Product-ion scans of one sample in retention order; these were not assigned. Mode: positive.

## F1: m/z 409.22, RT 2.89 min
{"peaks": [[113.03,6.7],[129.02,5.0],[130.03,6.7],[131.04,6.7],[147.03,20.1],[149.05,13.7],[151.14,6.4],[157.05,6.0],[170.44,8.7],[185.12,6.0],[219.09,7.4],[247.09,100.0],[248.09,5.7],[249.09,6.0],[259.06,7.0],[265.09,19.1],[362.18,7.0],[363.21,9.4],[364.22,7.4]]}

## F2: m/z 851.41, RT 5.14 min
{"peaks": [[210.99,3.9],[382.71,3.6],[397.21,4.7],[404.83,4.1],[415.21,3.6],[416.21,2.4],[434.24,3.6],[437.19,100.0],[437.98,2.4],[438.20,39.3],[439.20,18.7],[440.20,3.0],[452.67,4.3],[497.19,3.6],[548.69,3.7],[611.59,3.9],[641.23,4.1],[759.10,3.7],[808.95,3.7],[833.61,3.6],[844.19,5.0],[851.02,3.4]]}

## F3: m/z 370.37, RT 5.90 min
{"peaks": [[120.10,10.1],[283.88,7.2],[306.92,5.7],[311.09,5.5],[313.14,5.7],[352.86,4.3],[364.90,6.0],[368.43,7.8],[370.08,6.9],[370.37,100.0]]}

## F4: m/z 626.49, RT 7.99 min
{"peaks": [[133.09,10.1],[135.10,6.5],[283.19,6.2],[299.30,5.9],[323.28,5.6],[327.20,6.2],[357.15,5.6],[371.23,5.0],[385.78,3.8],[447.81,6.5],[480.40,6.2],[583.47,6.5],[609.46,5.9],[624.05,6.8],[626.48,100.0]]}

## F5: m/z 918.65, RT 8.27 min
{"peaks": [[93.01,19.4],[109.10,19.4],[111.04,20.4],[171.14,19.4],[175.10,23.1],[195.65,23.1],[227.93,20.4],[247.01,19.4],[247.93,26.9],[248.91,31.5],[249.01,21.3],[259.93,19.4],[268.94,19.4],[299.94,24.1],[301.92,23.1],[318.93,37.0],[319.93,19.4],[321.93,49.1],[339.94,30.6],[341.94,38.0],[360.93,19.4],[432.96,26.9],[433.94,51.9],[544.02,20.4],[563.97,33.3],[565.97,58.3],[566.94,20.4],[585.97,19.4],[655.97,20.4],[657.97,31.5],[677.98,88.9],[678.16,20.4],[678.96,26.9],[789.99,100.0],[915.64,34.3],[918.63,21.3]]}

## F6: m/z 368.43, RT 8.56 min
{"peaks": [[119.08,4.7],[161.13,5.2],[175.14,5.0],[184.89,8.8],[199.02,4.3],[256.20,5.0],[345.17,4.3],[349.32,5.4],[366.14,10.6],[368.15,4.3],[368.43,100.0]]}

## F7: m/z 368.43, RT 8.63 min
{"peaks": [[129.28,4.2],[147.12,4.2],[203.18,4.0],[204.19,4.0],[226.95,4.4],[259.24,5.0],[366.14,5.5],[368.43,100.0]]}

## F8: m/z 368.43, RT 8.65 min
{"peaks": [[129.99,3.9],[161.13,4.4],[189.16,3.7],[200.87,3.7],[284.82,4.4],[307.20,3.7],[366.14,10.6],[368.43,100.0]]}

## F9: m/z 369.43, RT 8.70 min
{"peaks": [[107.08,14.2],[129.99,14.2],[161.13,17.9],[184.89,15.7],[200.87,14.2],[217.19,17.9],[255.09,14.2],[259.25,18.7],[288.00,14.9],[323.19,14.2],[369.26,23.9],[369.36,22.4],[369.43,100.0]]}

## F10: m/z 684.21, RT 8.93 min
{"peaks": [[147.06,10.9],[149.04,5.7],[167.05,9.8],[205.06,4.7],[207.04,4.5],[221.09,12.1],[222.09,4.5],[225.04,30.8],[239.10,14.5],[240.10,4.5],[268.98,4.7],[281.05,6.4],[285.01,15.5],[287.00,4.9],[295.11,4.9],[299.06,11.5],[300.06,5.5],[324.99,5.9],[341.02,10.4],[343.00,4.7],[355.07,15.7],[356.07,5.7],[359.03,14.7],[360.03,6.2],[400.98,5.5],[402.98,5.9],[429.09,85.1],[430.09,25.5],[431.09,26.6],[432.08,9.6],[445.13,8.3],[447.10,7.0],[449.09,4.9],[653.14,4.7],[663.44,5.5],[684.20,100.0]]}

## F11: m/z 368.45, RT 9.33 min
{"peaks": [[111.08,7.4],[117.08,6.4],[129.99,7.4],[133.10,6.4],[148.12,7.7],[161.13,7.1],[184.89,5.1],[200.86,7.7],[239.13,6.1],[284.81,5.1],[300.10,7.1],[324.33,6.1],[345.58,6.8],[349.32,6.8],[365.12,6.8],[366.14,6.1],[366.31,6.8],[368.43,100.0]]}

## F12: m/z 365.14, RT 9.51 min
{"peaks": [[133.09,5.1],[141.11,6.7],[166.08,6.7],[243.09,5.7],[252.89,4.8],[319.22,6.0],[347.30,7.3],[363.21,6.0],[365.14,100.0]]}

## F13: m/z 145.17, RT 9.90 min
{"peaks": [[75.59,7.7],[98.96,14.6],[100.11,100.0],[101.12,17.3],[101.95,6.9],[103.96,20.4],[105.95,6.9],[115.97,19.2],[116.97,18.5],[117.96,12.7],[118.97,8.5],[119.98,16.9],[121.97,24.6],[123.96,31.9],[126.97,12.7],[128.02,7.7],[128.14,14.6],[129.15,7.3],[130.96,8.1],[131.96,13.8],[132.96,5.4],[133.50,9.2],[133.97,8.5],[145.17,6.5]]}

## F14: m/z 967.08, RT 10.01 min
{"peaks": [[152.98,5.9],[157.00,5.9],[191.10,5.9],[248.91,8.6],[249.91,6.5],[264.87,5.9],[279.95,6.5],[291.94,6.2],[303.90,5.9],[308.81,6.8],[321.93,4.6],[323.91,6.2],[365.81,6.5],[419.75,7.4],[433.95,6.8],[454.93,5.9],[485.76,6.8],[500.69,6.2],[523.97,5.9],[544.97,5.9],[565.96,4.6],[608.88,9.9],[657.98,6.2],[663.79,6.5],[677.97,15.7],[758.12,6.8],[789.98,13.3],[790.13,8.0],[811.55,6.8],[818.47,6.8],[820.28,6.8],[820.82,7.1],[858.59,7.4],[922.01,100.0],[923.01,28.7],[924.00,5.2]]}

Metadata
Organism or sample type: Homo sapiens
Mass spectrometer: maXis
Study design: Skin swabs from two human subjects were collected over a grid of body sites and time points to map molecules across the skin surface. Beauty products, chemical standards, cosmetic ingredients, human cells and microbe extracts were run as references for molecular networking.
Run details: material: skin swab
Data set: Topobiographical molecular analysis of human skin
